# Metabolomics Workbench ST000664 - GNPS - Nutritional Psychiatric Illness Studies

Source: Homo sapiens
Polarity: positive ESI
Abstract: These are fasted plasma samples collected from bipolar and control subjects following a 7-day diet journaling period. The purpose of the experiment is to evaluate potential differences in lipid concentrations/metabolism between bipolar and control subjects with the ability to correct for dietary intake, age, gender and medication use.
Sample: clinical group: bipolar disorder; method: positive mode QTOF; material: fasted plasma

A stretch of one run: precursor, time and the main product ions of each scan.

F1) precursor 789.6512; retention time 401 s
785.580 <1%>, 784.587 <5%>, 772.584 <5%>, 731.605 <100%>, 730.485 <31%>, 729.476 <2%>, 606.492 <6%>, 605.488 <1%>, 186.078 <1%>, 185.077 <1%>, 184.073 <32%>, 146.981 <1%>

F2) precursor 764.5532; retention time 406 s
764.557 <100%>, 756.555 <1%>, 743.582 <1%>, 742.577 <1%>, 734.568 <1%>, 706.565 <1%>, 705.482 <19%>, 623.508 <2%>, 581.492 <2%>, 579.534 <16%>, 559.512 <1%>, 279.267 <1%>, 186.078 <1%>, 185.075 <1%>, 184.073 <3%>, 146.981 <1%>

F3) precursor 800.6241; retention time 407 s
800.613 <44%>, 773.584 <1%>, 772.585 <1%>, 742.574 <100%>, 184.073 <18%>

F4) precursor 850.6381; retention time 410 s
850.635 <45%>, 792.594 <100%>, 790.504 <2%>, 763.603 <2%>, 751.553 <2%>, 184.073 <13%>

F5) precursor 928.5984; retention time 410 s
928.602 <35%>, 894.613 <1%>, 796.683 <1%>, 782.584 <1%>, 760.591 <7%>, 760.557 <3%>, 734.570 <100%>, 733.639 <2%>, 184.074 <11%>

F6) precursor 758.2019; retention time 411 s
756.151 <2%>, 185.076 <4%>, 184.074 <100%>, 125.000 <2%>

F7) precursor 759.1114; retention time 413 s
757.137 <1%>, 756.554 <1%>, 185.077 <10%>, 184.074 <100%>, 125.000 <3%>, 86.098 <1%>

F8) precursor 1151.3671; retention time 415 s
1151.366 <33%>, 783.574 <11%>, 782.567 <95%>, 781.585 <2%>, 780.593 <2%>, 780.556 <1%>, 774.598 <1%>, 763.598 <1%>, 762.598 <3%>, 761.591 <15%>, 760.583 <100%>, 758.581 <2%>, 748.581 <3%>, 746.591 <2%>, 745.602 <2%>, 744.594 <1%>, 723.493 <6%>, 599.500 <3%>, 577.524 <1%>, 184.074 <8%>

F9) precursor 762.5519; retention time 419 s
760.146 <6%>, 385.274 <5%>, 378.278 <2%>, 186.079 <18%>, 185.077 <43%>, 184.074 <100%>, 125.001 <3%>, 86.097 <2%>

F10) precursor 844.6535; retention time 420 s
844.651 <16%>, 786.599 <100%>, 184.074 <12%>

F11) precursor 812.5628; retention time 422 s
809.997 <8%>, 186.078 <16%>, 185.077 <41%>, 184.074 <100%>, 125.000 <4%>

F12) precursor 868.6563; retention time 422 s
868.652 <17%>, 810.600 <100%>, 184.074 <11%>

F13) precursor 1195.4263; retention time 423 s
1195.427 <1%>, 1178.393 <1%>, 836.609 <5%>, 833.601 <1%>, 812.604 <3%>, 811.603 <13%>, 810.597 <85%>, 809.593 <1%>, 808.585 <3%>, 807.996 <2%>, 794.613 <4%>, 788.609 <3%>, 787.600 <20%>, 786.599 <100%>, 784.589 <8%>, 783.614 <3%>, 783.580 <1%>, 782.585 <4%>, 761.585 <7%>, 760.582 <64%>, 759.580 <4%>, 758.574 <2%>, 184.074 <12%>

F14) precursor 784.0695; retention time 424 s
784.059 <2%>, 782.569 <5%>, 781.550 <1%>, 780.554 <1%>, 765.612 <1%>, 763.594 <4%>, 762.595 <6%>, 761.592 <5%>, 760.585 <6%>, 759.566 <1%>, 758.573 <1%>, 724.499 <2%>, 600.508 <1%>, 185.076 <6%>, 184.074 <100%>, 125.001 <2%>, 86.097 <1%>

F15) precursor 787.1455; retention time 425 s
785.074 <4%>, 784.073 <4%>, 524.370 <3%>, 185.076 <13%>, 184.073 <100%>, 166.063 <1%>, 125.000 <8%>, 86.098 <4%>

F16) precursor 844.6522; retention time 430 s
844.652 <14%>, 786.599 <100%>, 184.074 <11%>

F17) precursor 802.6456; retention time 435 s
796.615 <1%>, 786.603 <2%>, 775.606 <4%>, 774.602 <5%>, 744.590 <100%>, 742.571 <3%>, 418.308 <2%>, 385.275 <3%>, 185.077 <1%>, 184.073 <25%>

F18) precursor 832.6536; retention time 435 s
812.609 <2%>, 774.601 <100%>, 773.506 <21%>, 649.514 <20%>, 627.534 <2%>, 184.074 <14%>

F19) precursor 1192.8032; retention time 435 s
1192.800 <100%>, 1175.772 <8%>, 1119.714 <12%>, 1101.700 <1%>, 1063.648 <14%>, 1045.639 <1%>, 1007.585 <8%>, 951.531 <1%>, 899.593 <1%>, 897.594 <2%>, 895.459 <1%>, 841.531 <1%>, 814.630 <1%>, 813.613 <3%>, 812.617 <7%>, 808.568 <1%>, 788.607 <1%>, 787.606 <4%>, 787.473 <1%>, 786.605 <9%>, 785.463 <1%>, 760.598 <1%>, 759.654 <1%>, 553.547 <1%>, 552.539 <1%>, 535.526 <1%>, 534.524 <3%>, 259.169 <18%>, 203.109 <1%>, 184.074 <1%>

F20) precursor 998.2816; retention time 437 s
998.284 <100%>, 981.619 <1%>, 981.569 <2%>, 963.261 <6%>, 963.227 <3%>, 940.631 <1%>, 834.619 <1%>, 834.593 <1%>, 812.636 <1%>, 812.607 <5%>, 804.555 <2%>, 762.608 <1%>, 746.607 <1%>, 667.159 <1%>, 629.558 <1%>, 593.158 <1%>, 519.134 <1%>, 506.361 <1%>, 503.111 <7%>, 446.185 <1%>, 445.120 <13%>, 429.089 <12%>, 415.033 <1%>, 371.102 <18%>, 369.125 <1%>, 359.032 <1%>, 355.073 <14%>, 341.021 <5%>, 297.083 <1%>, 281.053 <4%>, 267.003 <2%>, 223.062 <1%>, 221.087 <1%>, 195.039 <1%>, 184.074 <3%>

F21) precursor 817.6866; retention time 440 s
817.678 <37%>, 759.636 <100%>, 759.559 <4%>, 758.519 <5%>, 634.525 <1%>, 184.074 <25%>

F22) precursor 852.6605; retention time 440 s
852.656 <20%>, 794.606 <100%>, 184.074 <11%>

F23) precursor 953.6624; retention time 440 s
953.664 <24%>, 759.637 <100%>, 759.572 <4%>, 758.577 <1%>, 184.073 <15%>

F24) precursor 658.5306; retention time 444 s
658.538 <100%>, 641.577 <7%>, 641.514 <42%>, 623.551 <29%>, 623.501 <44%>, 621.534 <2%>, 605.549 <38%>, 593.377 <2%>, 361.273 <7%>, 359.259 <9%>, 357.287 <3%>, 356.287 <5%>, 342.309 <2%>, 341.300 <11%>, 339.289 <61%>, 337.276 <35%>, 313.251 <2%>, 311.258 <3%>, 311.045 <2%>, 287.239 <4%>, 285.223 <8%>, 269.224 <4%>, 267.207 <7%>, 265.247 <2%>, 261.223 <3%>, 247.244 <2%>, 241.193 <3%>, 203.181 <3%>, 201.161 <6%>, 187.147 <2%>, 185.135 <3%>, 175.151 <2%>, 171.119 <2%>, 161.134 <2%>, 135.116 <2%>, 131.086 <2%>

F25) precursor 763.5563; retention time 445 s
761.153 <10%>, 511.360 <2%>, 185.077 <36%>, 184.074 <100%>, 125.001 <4%>, 86.098 <2%>

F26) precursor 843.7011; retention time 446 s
843.702 <15%>, 785.654 <100%>, 785.578 <1%>, 184.074 <19%>

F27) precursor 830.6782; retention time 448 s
830.671 <32%>, 772.621 <100%>, 771.614 <1%>, 689.590 <1%>, 184.074 <13%>

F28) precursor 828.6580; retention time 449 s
828.647 <33%>, 810.591 <2%>, 770.606 <100%>, 769.500 <2%>, 502.329 <1%>, 385.271 <1%>, 184.073 <14%>

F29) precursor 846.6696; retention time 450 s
846.662 <19%>, 788.614 <100%>, 786.087 <1%>, 184.074 <11%>

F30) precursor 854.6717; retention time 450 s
854.671 <16%>, 796.621 <100%>, 184.074 <10%>

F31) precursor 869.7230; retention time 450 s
869.716 <20%>, 811.666 <100%>, 811.579 <3%>, 184.074 <16%>

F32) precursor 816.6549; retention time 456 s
810.600 <3%>, 758.570 <100%>, 757.513 <4%>, 186.078 <3%>, 185.077 <7%>, 184.074 <52%>

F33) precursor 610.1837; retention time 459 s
610.184 <100%>, 608.241 <1%>, 593.517 <3%>, 593.162 <1%>, 577.129 <2%>, 575.503 <46%>, 489.053 <2%>, 415.036 <5%>, 400.986 <6%>, 371.098 <1%>, 355.071 <46%>, 339.292 <8%>, 337.273 <19%>, 326.968 <1%>, 313.275 <19%>, 311.259 <7%>, 299.067 <1%>, 299.056 <1%>, 285.013 <2%>, 281.053 <9%>, 268.973 <1%>, 267.000 <8%>, 263.239 <1%>, 245.226 <1%>, 239.237 <1%>, 221.084 <8%>, 207.036 <1%>, 149.045 <1%>, 147.065 <1%>, 135.120 <1%>, 73.049 <1%>

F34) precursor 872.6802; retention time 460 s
872.672 <40%>, 814.633 <100%>, 184.074 <12%>

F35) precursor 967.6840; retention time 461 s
967.682 <24%>, 773.650 <100%>, 184.073 <12%>

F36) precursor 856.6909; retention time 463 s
798.633 <100%>, 797.616 <2%>, 796.634 <5%>, 184.073 <14%>

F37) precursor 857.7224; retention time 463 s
857.715 <11%>, 799.664 <100%>, 798.637 <1%>, 195.036 <20%>, 184.074 <16%>, 116.968 <1%>

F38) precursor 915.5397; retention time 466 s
915.538 <11%>, 857.646 <4%>, 857.493 <5%>, 857.461 <2%>, 833.656 <2%>, 818.646 <1%>, 800.663 <1%>, 721.595 <3%>, 721.506 <100%>, 253.089 <30%>, 195.037 <9%>, 59.062 <4%>

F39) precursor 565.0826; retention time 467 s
565.080 <8%>, 371.055 <100%>, 353.048 <3%>, 329.007 <14%>, 310.998 <5%>, 310.310 <2%>, 295.002 <2%>, 282.281 <3%>, 281.296 <2%>, 268.953 <2%>, 195.036 <24%>, 116.968 <3%>

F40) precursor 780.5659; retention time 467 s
778.068 <2%>, 762.588 <2%>, 762.568 <3%>, 721.475 <13%>, 639.570 <32%>, 621.579 <2%>, 597.488 <10%>, 575.511 <2%>, 512.313 <11%>, 466.329 <3%>, 392.295 <44%>, 389.306 <100%>, 307.302 <4%>, 294.316 <3%>, 184.075 <6%>, 146.983 <2%>
